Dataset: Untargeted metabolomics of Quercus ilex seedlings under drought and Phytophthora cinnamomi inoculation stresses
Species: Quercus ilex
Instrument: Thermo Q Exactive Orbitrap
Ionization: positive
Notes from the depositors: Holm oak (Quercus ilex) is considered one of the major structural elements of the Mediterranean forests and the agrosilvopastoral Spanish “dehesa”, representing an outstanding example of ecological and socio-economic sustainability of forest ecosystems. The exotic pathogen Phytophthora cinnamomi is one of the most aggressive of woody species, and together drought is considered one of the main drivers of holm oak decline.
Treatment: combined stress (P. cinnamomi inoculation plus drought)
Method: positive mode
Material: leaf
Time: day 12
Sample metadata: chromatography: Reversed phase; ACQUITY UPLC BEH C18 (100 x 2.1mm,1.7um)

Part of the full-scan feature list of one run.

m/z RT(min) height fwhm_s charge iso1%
196.0027 5.20 7.8e6 157 - -
134.9962 5.20 4.8e6 9 - -
273.0751 5.20 1.9e6 3 - -
187.1326 5.20 1.9e6 5 - -
529.1883 5.20 1.5e6 4 1 21
304.1288 5.20 1.2e6 3 - -
153.0336 5.20 9.6e5 185 - -
242.1747 5.22 6.8e6 4 - -
315.0706 5.22 6.8e6 4 1 14
531.1465 5.22 4.9e6 3 1 25
227.1249 5.22 3.4e6 4 1 11
307.1284 5.22 3.1e6 3 - -
526.1912 5.22 2.8e6 3 - -
153.0179 5.22 2.3e6 4 - -
274.0594 5.22 9.8e5 3 - -
480.3537 5.22 9.2e5 3 - -
417.1725 5.23 4.3e6 3 - -
447.1466 5.23 3.3e6 4 1 20
433.1674 5.23 2.6e6 5 1 16
412.2170 5.23 1.8e6 3 - -
237.1095 5.23 1.7e6 4 - -
445.1097 5.23 1.3e6 3 - -
575.2091 5.24 2.1e6 3 1 35
423.1256 5.24 1.7e6 4 - -
224.1253 5.24 1.5e6 3 - -
520.3462 5.24 1.0e6 3 - -
455.1991 5.24 9.3e5 3 - -
483.1466 5.26 4.4e6 3 - -
225.1093 5.26 4.2e6 7 1 9
639.0947 5.26 3.6e6 7 1 30
202.1435 5.26 2.9e6 4 - -
185.1170 5.26 2.1e6 7 - -
541.1883 5.26 2.0e6 4 - -
211.0963 5.26 1.3e6 5 - -
384.2487 5.26 8.5e5 4 - -
438.2568 5.26 8.4e5 4 - -
182.1901 5.27 7.1e6 3 - -
584.2693 5.27 6.7e6 3 1 29
267.1224 5.27 6.7e6 3 1 13
477.1935 5.27 5.5e6 3 1 24
496.2381 5.27 2.9e6 6 1 20
489.1571 5.27 2.1e6 3 - -
348.2012 5.27 1.6e6 4 - -
251.1271 5.27 1.2e6 4 - -
545.1989 5.27 1.1e6 3 - -
695.2511 5.27 9.6e5 4 - -
215.1751 5.27 8.3e5 3 - -
317.1379 5.29 4.3e6 3 - -
347.1484 5.29 4.1e6 3 - -
505.2032 5.29 3.0e6 3 - -
179.0700 5.29 2.8e6 4 - -
399.1408 5.29 1.4e6 4 - -
369.1305 5.29 1.2e6 3 - -
375.1620 5.29 9.9e5 4 - -
461.1624 5.29 8.6e5 4 - -
463.1779 5.30 5.4e6 6 - -
275.0910 5.30 4.0e6 4 - -
581.2196 5.30 3.0e6 3 1 26
223.0936 5.30 2.5e6 4 - -
431.1670 5.30 2.5e6 3 - -
571.1987 5.30 1.7e6 2 - -
400.1020 5.30 8.5e5 6 - -
487.1779 5.31 3.5e6 3 1 19
251.0368 5.31 1.8e6 3 - -
611.4483 5.31 1.8e6 3 - -
463.2163 5.31 1.5e6 5 1 25
227.1274 5.31 1.2e6 4 - -
475.1204 5.31 1.2e6 5 - -
465.1965 5.31 1.1e6 3 - -
306.2278 5.31 9.7e5 3 - -
256.1903 5.31 9.0e5 3 - -
179.1063 5.33 6.7e6 3 1 13
383.1307 5.33 4.3e6 4 - -
378.1753 5.33 2.4e6 3 - -
214.1434 5.33 2.2e6 3 - -
439.1568 5.33 2.1e6 4 - -
325.1277 5.33 1.9e6 4 - -
371.1462 5.33 1.8e6 4 - -
235.0727 5.33 1.3e6 3 - -
523.3459 5.33 1.2e6 4 - -
228.1591 5.33 1.2e6 4 - -
161.0958 5.33 9.6e5 5 - -
227.1637 5.34 7.6e6 3 1 13
211.1301 5.34 6.1e6 4 1 11
249.1457 5.34 4.9e6 3 1 14
473.1777 5.34 4.4e6 3 - -
348.7722 5.34 4.1e6 2 - -
171.1376 5.34 2.4e6 4 - -
451.1956 5.34 2.3e6 3 - -
153.1271 5.34 2.1e6 9 - -
223.0596 5.34 2.0e6 3 - -
406.1489 5.34 1.8e6 3 - -
331.1534 5.34 1.5e6 6 - -
343.1382 5.34 8.2e5 4 - -
142.1224 5.35 4.6e6 4 - -
195.1014 5.35 4.6e6 3 - -
279.0537 5.35 2.4e6 3 - -
294.0181 5.35 2.2e6 3 - -
240.1591 5.35 1.2e6 4 - -
355.1723 5.35 9.2e5 4 - -
515.2089 5.37 5.7e6 4 1 26
303.0130 5.37 3.8e6 4 - -
605.2195 5.37 3.5e6 3 - -
457.0370 5.37 2.6e6 4 - -
267.1223 5.37 2.3e6 4 - -
493.2271 5.37 1.3e6 4 - -
510.2538 5.37 8.9e5 5 - -
452.0813 5.37 8.1e5 4 - -
267.1563 5.38 5.8e6 3 1 14
498.4006 5.38 4.0e6 3 - -
401.1567 5.38 3.6e6 3 - -
527.1362 5.38 2.8e6 3 - -
364.1960 5.38 2.4e6 4 - -
470.3694 5.38 1.8e6 3 - -
183.1014 5.38 1.7e6 4 - -
600.2641 5.38 1.6e6 3 - -
145.0857 5.38 1.5e6 5 - -
409.1463 5.38 1.5e6 4 - -
204.1592 5.38 1.0e6 3 - -
232.1904 5.38 8.9e5 3 - -
291.0859 5.38 8.2e5 12 - -
312.1518 5.38 8.1e5 7 - -
211.1689 5.38 8.1e5 4 - -
662.2221 5.39 2.5e6 4 1 41
313.1640 5.39 1.4e6 4 - -
335.1331 5.39 1.4e6 4 - -
172.9779 5.39 1.2e6 13 - -
522.1809 5.39 1.0e6 3 - -
252.1565 5.39 8.8e5 5 - -
473.1633 5.39 8.0e5 4 - -
260.0907 5.41 6.8e6 3 2 22
225.1092 5.41 5.3e6 4 - -
183.1377 5.41 4.6e6 3 - -
185.1171 5.41 3.1e6 4 - -
283.1536 5.41 2.8e6 3 - -
481.2274 5.41 2.1e6 5 1 25
534.1386 5.41 2.0e6 3 - -
107.0489 5.41 1.9e6 6 - -
257.1379 5.41 1.9e6 3 - -
579.2040 5.41 1.8e6 3 - -
433.2061 5.41 1.6e6 5 1 21
301.1641 5.41 1.6e6 3 - -
463.2157 5.41 1.5e6 4 - -
295.1021 5.41 1.5e6 4 - -
420.2221 5.41 1.5e6 2 - -
403.1957 5.41 1.5e6 3 - -
468.2433 5.41 1.1e6 6 - -
259.0810 5.41 9.8e5 3 - -
519.1834 5.41 8.5e5 5 - -
441.1725 5.42 2.5e6 3 - -
479.2116 5.42 1.4e6 4 - -
431.1670 5.42 1.2e6 3 - -
372.1610 5.42 9.3e5 3 - -
101.0595 5.43 8.0e6 4 - -
105.0697 5.43 7.5e6 4 - -
270.2060 5.43 7.4e6 4 1 17
119.0854 5.43 6.9e6 4 - -
417.1725 5.43 6.2e6 3 1 18
135.0802 5.43 5.9e6 4 - -
584.4373 5.43 4.9e6 3 1 35
309.1007 5.43 4.1e6 4 - -
412.2171 5.43 4.1e6 4 1 15
109.0646 5.43 3.8e6 4 - -
292.7223 5.43 3.6e6 3 2 32
177.1271 5.43 2.8e6 4 - -
338.0806 5.43 2.6e6 4 - -
171.1165 5.43 2.5e6 4 - -
179.1427 5.43 2.2e6 4 - -
559.2145 5.43 1.9e6 4 1 30
163.1114 5.43 1.8e6 4 - -
395.1307 5.43 1.8e6 3 - -
583.2140 5.43 1.7e6 6 - -
133.0646 5.43 1.6e6 4 - -
443.1884 5.43 1.6e6 4 - -
121.0646 5.43 1.6e6 4 - -
93.0697 5.43 1.4e6 4 - -
165.1271 5.43 1.2e6 4 - -
581.2198 5.43 1.2e6 5 - -
341.1269 5.43 1.2e6 2 - -
91.0540 5.43 1.1e6 4 - -
554.2590 5.43 1.0e6 5 - -
159.1166 5.43 8.9e5 3 - -
449.1775 5.45 5.7e6 3 1 23
309.1305 5.45 3.3e6 4 - -
211.1299 5.45 1.7e6 3 - -
223.1304 5.45 1.3e6 4 - -
451.2167 5.45 1.2e6 5 - -
537.1939 5.45 9.6e5 3 - -
193.1585 5.46 1.4e6 3 - -
175.1478 5.46 1.4e6 3 - -
585.2509 5.46 1.2e6 3 - -
565.2037 5.46 1.0e6 3 - -
249.1457 5.47 4.2e6 4 - -
467.1518 5.47 1.9e6 5 1 23
331.1535 5.47 1.7e6 3 - -
563.2302 5.47 8.0e5 5 - -
353.1566 5.49 8.4e6 3 - -
187.1326 5.49 7.3e6 3 - -
193.0858 5.49 4.2e6 3 - -
232.1904 5.49 3.1e6 3 - -
